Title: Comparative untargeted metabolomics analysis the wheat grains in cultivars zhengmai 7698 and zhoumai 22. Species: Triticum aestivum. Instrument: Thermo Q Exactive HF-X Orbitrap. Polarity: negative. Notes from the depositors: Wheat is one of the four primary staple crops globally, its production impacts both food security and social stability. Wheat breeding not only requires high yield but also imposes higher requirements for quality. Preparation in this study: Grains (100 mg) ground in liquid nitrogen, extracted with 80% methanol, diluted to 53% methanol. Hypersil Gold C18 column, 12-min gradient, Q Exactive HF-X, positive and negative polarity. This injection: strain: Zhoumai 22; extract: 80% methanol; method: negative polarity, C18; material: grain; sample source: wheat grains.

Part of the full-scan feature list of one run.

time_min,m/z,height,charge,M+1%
9.54,382.3409,5.6e6,1,14
9.54,614.2692,2.3e6,1,28
9.54,366.1249,2.0e6,-,-
9.54,447.2521,1.9e6,1,23
9.54,687.2358,1.7e6,1,28
9.54,413.3273,1.6e6,-,-
9.54,682.2567,1.4e6,1,54
9.54,962.5353,1.3e6,1,74
9.55,551.2605,8.8e6,1,26
9.55,766.5394,5.4e6,1,51
9.55,326.2700,3.4e6,1,25
9.55,894.5487,2.9e6,1,61
9.55,619.2482,2.7e6,1,26
9.55,702.3217,1.8e6,1,36
9.55,767.4882,1.5e6,-,-
9.55,722.5066,1.4e6,-,-
9.55,770.3094,1.3e6,-,-
9.56,395.3166,5.5e6,1,26
9.56,634.3347,4.5e6,1,32
9.56,1053.5987,3.6e6,1,59
9.58,397.3324,7.1e6,1,28
9.58,517.3378,3.2e6,1,32
9.58,1061.6787,2.2e6,1,75
9.58,978.6064,2.1e6,1,50
9.58,265.2173,1.5e6,-,-
9.59,530.3022,7.8e6,1,32
9.59,1307.6121,5.1e6,1,65
9.59,662.4040,2.6e6,1,53
9.59,598.2894,2.6e6,1,21
9.59,630.3777,2.5e6,1,36
9.59,1321.8913,2.5e6,1,86
9.59,1480.9415,2.5e6,1,81
9.59,465.3202,2.4e6,1,29
9.59,606.3077,1.9e6,1,23
9.59,1443.5865,1.8e6,1,73
9.59,771.5049,1.8e6,-,-
9.59,584.3578,1.7e6,-,-
9.59,135.0822,1.5e6,-,-
9.60,1239.6249,7.8e6,1,59
9.60,409.2363,5.1e6,1,23
9.60,481.2594,5.0e6,1,24
9.60,446.2891,3.2e6,1,46
9.60,1375.5996,3.0e6,1,65
9.60,548.2971,2.7e6,1,34
9.60,623.2720,2.2e6,-,-
9.61,121.0283,6.7e6,-,-
9.61,540.0993,3.7e6,1,31
9.61,224.0690,2.3e6,-,-
9.61,323.2592,2.0e6,-,-
9.61,540.5499,1.6e6,-,-
9.61,221.7043,1.4e6,-,-
9.62,880.2686,7.9e6,1,41
9.62,948.2557,6.8e6,1,32
9.62,1016.2432,4.9e6,1,36
9.62,680.6204,4.4e6,1,40
9.62,157.0109,2.3e6,-,-
9.62,540.2678,2.1e6,-,-
9.62,988.6211,1.4e6,-,-
9.63,1084.2300,3.7e6,1,34
9.64,327.2906,1.8e6,-,-
9.64,435.2517,1.3e6,-,-
9.65,375.2753,9.3e6,1,22
9.65,337.2056,7.7e6,1,18
9.65,121.0284,6.6e6,-,-
9.65,1152.2175,2.2e6,1,44
9.65,417.3378,1.3e6,-,-
9.65,471.3118,5.4e6,1,31
9.65,522.2843,3.3e6,1,28
9.65,299.2591,2.2e6,-,-
9.65,750.4564,1.3e6,1,38
9.66,345.2046,4.7e6,-,-
9.66,278.2206,2.9e6,-,-
9.66,818.5563,1.5e6,-,-
9.66,718.4313,1.3e6,-,-
9.68,297.2435,7.6e6,1,23
9.68,365.2310,1.9e6,1,21
9.69,407.1877,1.7e6,1,28
9.70,321.2047,9.6e6,1,23
9.70,525.1672,3.4e6,1,24
9.70,383.1753,1.8e6,1,25
9.71,457.1797,3.2e6,1,26
9.71,389.1923,2.4e6,1,23
9.71,661.1423,2.4e6,1,24
9.71,797.1178,1.5e6,-,-
9.71,377.2099,1.4e6,-,-
9.72,729.1300,1.8e6,-,-
9.73,593.1547,2.7e6,1,29
9.73,457.3330,2.5e6,1,37
9.74,370.2963,3.1e6,1,25
9.74,573.1676,1.5e6,1,26
9.75,707.2647,3.7e6,1,30
9.75,775.2521,3.5e6,1,25
9.75,437.1924,2.5e6,1,29
9.75,505.1802,1.9e6,1,31
9.75,890.5411,1.9e6,1,43
9.75,843.2394,1.8e6,1,30
9.76,369.2048,9.6e6,1,24
9.76,447.2520,5.0e6,1,26
9.76,597.3051,4.7e6,1,32
9.77,463.2085,1.5e6,-,-
9.78,395.2204,7.6e6,1,22
9.78,635.3359,1.9e6,-,-
9.78,455.2809,1.4e6,-,-
9.78,352.2857,1.3e6,-,-
9.79,578.8693,1.8e6,-,-
9.79,906.2836,1.3e6,-,-
9.80,353.2486,2.3e6,1,26
9.80,631.4947,1.9e6,1,33
9.81,770.3094,1.8e6,1,50
9.81,460.3033,1.6e6,1,32
9.82,441.3010,5.9e6,1,35
9.82,281.2485,4.9e6,1,21
9.82,702.3220,2.9e6,-,-
9.82,367.2639,2.6e6,1,21
9.82,657.8892,2.5e6,-,-
9.82,299.2591,2.4e6,-,-
9.82,446.3770,2.2e6,1,32
9.82,583.4944,1.9e6,1,42
9.82,838.2969,1.6e6,-,-
9.82,1087.6938,1.4e6,-,-
9.83,365.2463,9.1e6,1,21
9.83,378.9184,8.0e6,-,-
9.83,337.3114,4.2e6,1,26
9.83,630.3780,2.5e6,1,38
9.83,662.4046,2.2e6,-,-
9.83,227.2013,2.1e6,-,-
9.83,429.3379,1.6e6,-,-
9.83,318.9520,1.6e6,-,-
9.84,634.3343,6.7e6,-,-
9.84,459.3122,6.0e6,-,-
9.84,317.9512,4.0e6,-,-
9.84,589.9015,3.8e6,-,-
9.84,936.5746,2.7e6,1,56
9.84,551.2007,2.7e6,1,32
9.84,1004.6215,2.6e6,1,49
9.84,459.3482,2.2e6,1,34
9.84,495.3097,2.1e6,1,42
9.84,362.9409,2.0e6,-,-
9.84,619.1883,1.8e6,-,-
9.84,438.2984,1.7e6,-,-
9.84,412.1926,1.7e6,1,29
9.85,754.5035,7.4e6,1,49
9.85,265.1479,5.4e6,-,-
9.85,152.9948,4.8e6,-,-
9.85,718.8563,3.0e6,-,-
9.85,928.8357,2.7e6,-,-
9.85,112.9880,1.5e6,-,-
9.85,367.2852,1.5e6,-,-
9.85,303.2002,1.3e6,-,-
9.86,387.2907,7.5e6,1,27
9.86,477.2239,4.4e6,1,23
9.86,650.8685,4.2e6,-,-
9.86,697.4821,3.6e6,1,51
9.86,293.1796,3.2e6,-,-
9.86,326.2696,2.3e6,-,-
9.86,283.2644,2.1e6,1,29
9.86,786.8438,2.0e6,-,-
9.86,353.3059,1.7e6,-,-
9.86,417.3381,1.5e6,-,-
9.86,461.2487,1.4e6,-,-
9.86,714.8443,1.3e6,-,-
9.87,514.8933,6.7e6,-,-
9.87,455.3168,6.2e6,1,34
9.87,446.9061,6.2e6,-,-
9.87,343.2651,3.6e6,1,23
9.87,294.9532,1.4e6,-,-
9.87,630.8859,1.4e6,-,-
9.88,792.8608,8.0e6,-,-
9.88,401.2908,7.1e6,1,27
9.88,619.2482,6.9e6,1,28
9.88,582.8811,5.9e6,-,-
9.88,687.2356,4.9e6,1,30
9.88,860.8482,4.2e6,1,15
9.88,755.2233,2.8e6,1,33
9.88,891.1975,1.8e6,-,-
9.88,590.9025,1.7e6,-,-
9.88,758.8668,1.6e6,-,-
9.88,996.8223,1.5e6,-,-
9.88,826.8541,1.3e6,-,-
9.89,371.2204,9.5e6,1,24
9.89,285.2436,8.8e6,1,21
9.89,509.2886,7.3e6,1,27
9.89,239.0596,2.6e6,-,-
9.89,510.8817,2.3e6,-,-
9.89,442.8943,2.1e6,-,-
9.89,823.2110,2.1e6,1,40
9.89,465.3406,2.0e6,-,-
9.89,690.8793,1.4e6,-,-
9.89,439.2074,1.4e6,-,-
9.89,426.9236,1.4e6,-,-
9.89,562.8992,1.4e6,-,-
9.90,381.2318,9.8e6,1,19
9.90,443.3168,6.3e6,1,30
9.90,310.9310,6.0e6,-,-
9.90,112.9704,4.1e6,-,-
9.90,313.0788,2.1e6,-,-
9.90,329.2698,2.0e6,-,-
9.90,297.0470,1.9e6,-,-
9.90,494.9115,1.4e6,-,-
9.91,165.0400,6.0e6,-,-
9.91,149.0086,3.6e6,-,-
9.92,546.2820,1.9e6,-,-
9.93,309.2049,5.0e6,1,17
9.93,411.3482,3.1e6,-,-
9.93,374.9068,2.1e6,-,-
9.93,646.8568,1.6e6,-,-
9.93,409.3325,1.5e6,-,-
9.93,513.1671,1.4e6,-,-
9.93,435.2518,1.3e6,-,-
9.94,130.9431,1.0e7,-,-
9.95,755.1452,6.7e6,1,29
9.95,823.1331,5.4e6,1,26
9.95,891.1211,2.7e6,-,-
9.95,613.1533,1.9e6,-,-
9.95,701.4849,1.8e6,1,49
9.95,959.1070,1.4e6,-,-
9.96,457.2961,6.0e6,1,28
9.96,921.3928,5.2e6,1,50
9.96,668.6202,4.1e6,-,-
9.96,419.3531,4.0e6,1,39
9.96,989.3799,3.5e6,1,39
9.96,477.1783,3.3e6,-,-
9.96,1057.3678,2.3e6,-,-
9.96,545.1663,2.2e6,-,-
9.97,409.1908,8.2e6,1,26
9.97,853.4054,6.8e6,1,52
9.97,354.3013,6.0e6,1,23
9.97,680.6201,5.7e6,1,52
9.97,279.1982,5.6e6,1,16
9.97,279.2730,4.7e6,-,-
9.97,221.7115,2.3e6,-,-
9.98,429.3008,6.0e6,1,28
9.98,325.2749,6.0e6,1,20
9.98,471.3116,4.8e6,-,-
9.98,425.2699,3.2e6,1,42
9.98,297.2435,2.5e6,-,-
9.98,485.2028,1.8e6,-,-
9.99,815.7617,9.1e6,1,65
9.99,1253.8860,6.9e6,1,68
9.99,1087.6395,6.0e6,1,63
9.99,642.3956,4.5e6,1,46
9.99,278.9919,3.8e6,1,24
9.99,1155.6263,2.8e6,1,88
9.99,1389.8608,2.6e6,1,61
9.99,742.5403,2.3e6,1,43
9.99,711.4134,2.3e6,1,54
9.99,535.5212,2.1e6,-,-
9.99,529.3747,1.9e6,-,-
9.99,283.2282,1.9e6,-,-
9.99,365.3055,1.8e6,-,-
9.99,888.6779,1.8e6,1,44
9.99,460.3154,1.8e6,-,-
9.99,945.6475,1.6e6,1,58
9.99,1122.9116,1.6e6,1,78
9.99,295.2280,1.5e6,-,-
9.99,664.6254,1.5e6,-,-
9.99,1060.7950,1.3e6,1,77
9.99,455.3167,9.0e6,1,36
9.99,1000.7366,6.4e6,1,72
9.99,1002.7517,5.5e6,1,55
9.99,1321.8729,5.4e6,1,76
9.99,734.4774,4.8e6,1,45
9.99,712.4932,4.4e6,1,29
9.99,1185.8997,4.3e6,1,95
9.99,643.4262,4.3e6,1,41
9.99,998.7216,2.6e6,1,76
9.99,1007.7313,2.3e6,1,75
9.99,669.6235,1.7e6,-,-
9.99,278.9427,1.7e6,-,-
9.99,669.3293,1.7e6,-,-
9.99,280.1462,1.6e6,3,42
9.99,221.7156,1.6e6,-,-
9.99,770.6150,1.5e6,-,-
9.99,1033.7921,1.4e6,1,53
9.99,497.3639,1.4e6,-,-
10.00,367.3218,2.6e6,1,27
10.00,799.5590,2.6e6,1,46
10.00,405.1788,2.2e6,-,-
10.00,473.1662,1.5e6,-,-
10.00,413.1979,1.4e6,-,-
10.00,364.2108,1.3e6,-,-
10.01,571.4977,6.1e6,1,35
10.01,337.1920,4.6e6,1,19
10.01,635.5263,2.3e6,1,41
10.01,553.2701,2.2e6,1,39
10.01,1255.8922,2.0e6,-,-
10.01,391.2469,1.4e6,-,-
10.01,300.9893,1.4e6,-,-
10.01,469.2509,1.3e6,-,-
10.01,293.2124,1.3e6,-,-
10.02,279.2620,3.8e6,-,-
10.02,401.2907,3.4e6,1,28
10.02,367.2466,1.9e6,-,-
10.02,438.2078,1.4e6,-,-
10.04,1223.6136,1.6e6,1,72
10.04,339.2906,1.3e6,-,-
10.05,1007.5899,2.9e6,1,76
10.05,393.2131,1.4e6,1,34
10.06,313.2751,3.6e6,1,21
10.07,838.5447,1.7e6,-,-
10.08,121.0284,6.4e6,-,-
10.08,755.1459,5.5e6,1,30
10.08,823.1335,4.6e6,1,32
10.08,554.3466,3.9e6,1,33
10.08,891.1212,2.4e6,1,27
10.08,494.3255,2.0e6,1,31
10.08,959.1082,1.5e6,-,-
10.10,329.2488,3.6e6,1,26
10.10,425.2580,2.4e6,1,26
10.10,433.3325,1.5e6,1,30
10.11,903.5228,6.0e6,-,-
10.11,592.3629,3.5e6,1,29
10.11,532.3413,1.5e6,1,24
10.13,485.3483,1.8e6,1,28
10.14,837.5414,7.2e6,-,-
10.14,665.2930,1.7e6,1,29
10.15,368.3170,4.5e6,1,23
10.15,267.2330,3.3e6,1,22
10.15,335.2207,2.2e6,1,19
10.15,402.3015,1.7e6,1,36
10.15,380.3170,1.3e6,1,22
10.16,548.2976,2.4e6,1,27
10.17,473.3275,7.2e6,1,31
10.17,310.9312,5.1e6,-,-
10.17,341.3062,3.2e6,1,22
10.17,503.2397,2.3e6,1,25
10.17,541.3148,1.7e6,1,36
10.17,415.2857,1.5e6,1,35
10.17,429.3376,1.5e6,1,35
10.18,378.9186,6.0e6,1,9
10.18,582.8813,4.2e6,-,-
10.18,650.8689,2.8e6,-,-
10.18,362.9410,1.6e6,-,-
10.18,494.9114,1.4e6,-,-
10.21,395.2782,1.6e6,-,-
10.21,369.3003,1.4e6,-,-
10.22,621.4379,8.6e6,1,39
10.22,327.2906,4.8e6,1,19
10.22,860.8483,4.1e6,1,19
10.22,657.8892,2.0e6,1,42
10.22,313.2388,2.0e6,1,23
10.22,718.8563,1.9e6,-,-
10.22,386.9399,1.4e6,-,-
10.23,457.3328,5.2e6,1,33
10.23,514.8935,4.5e6,-,-
10.23,525.3203,1.8e6,1,30
10.23,146.9966,1.5e6,-,-
10.23,562.8989,1.3e6,-,-
10.24,510.8817,2.4e6,-,-
10.25,325.2749,5.0e6,1,20
10.25,446.9062,4.4e6,1,9
10.25,928.8358,2.5e6,1,22
10.25,442.8943,2.3e6,-,-
10.25,646.8572,1.6e6,-,-
10.25,393.2626,1.3e6,-,-
10.26,792.8610,6.9e6,1,18
10.26,397.3323,3.5e6,1,22
10.26,521.9139,3.2e6,1,42
10.26,904.5263,3.1e6,1,31
10.26,971.5100,2.2e6,1,46
10.26,927.5229,1.9e6,-,-
10.26,1039.4974,1.6e6,1,62
10.26,713.2518,1.6e6,1,34
10.26,758.8672,1.3e6,-,-
10.27,578.8694,2.4e6,-,-
10.27,996.8235,1.5e6,-,-
10.28,577.2764,6.0e6,1,31
10.28,329.2487,5.7e6,1,26
10.28,645.2642,2.3e6,1,30
10.28,397.2363,1.8e6,1,28
10.29,568.3617,4.0e6,1,30
10.30,305.2487,4.7e6,1,26
10.30,373.2363,1.8e6,1,23
10.31,367.2467,5.2e6,1,19
10.31,343.2854,4.5e6,1,23
10.31,567.3517,3.6e6,-,-
10.31,443.3169,3.4e6,1,35
10.31,842.5932,1.5e6,1,58
10.32,355.3220,2.4e6,1,24
10.33,283.1105,9.6e6,1,14
10.33,589.1537,1.4e6,-,-
10.35,711.5060,1.5e6,-,-
10.36,947.6531,6.5e6,1,55
10.36,805.4059,6.4e6,1,44
10.36,385.1911,5.6e6,1,23
10.36,873.3933,4.1e6,-,-
10.36,419.3533,3.8e6,1,24
10.36,1225.8744,2.7e6,1,59
10.36,595.4262,2.5e6,1,27
10.36,453.1787,2.2e6,1,24
10.36,394.3327,2.1e6,1,27
10.36,413.3426,1.3e6,1,29
10.37,355.1584,8.4e6,1,26
10.37,879.6660,6.3e6,1,57
10.37,301.2385,5.8e6,1,17
10.37,457.3327,4.5e6,1,35
10.37,1015.6406,4.2e6,1,55
10.37,811.6783,3.8e6,1,65
10.37,681.6238,3.2e6,1,29
10.37,1157.8874,2.5e6,1,69
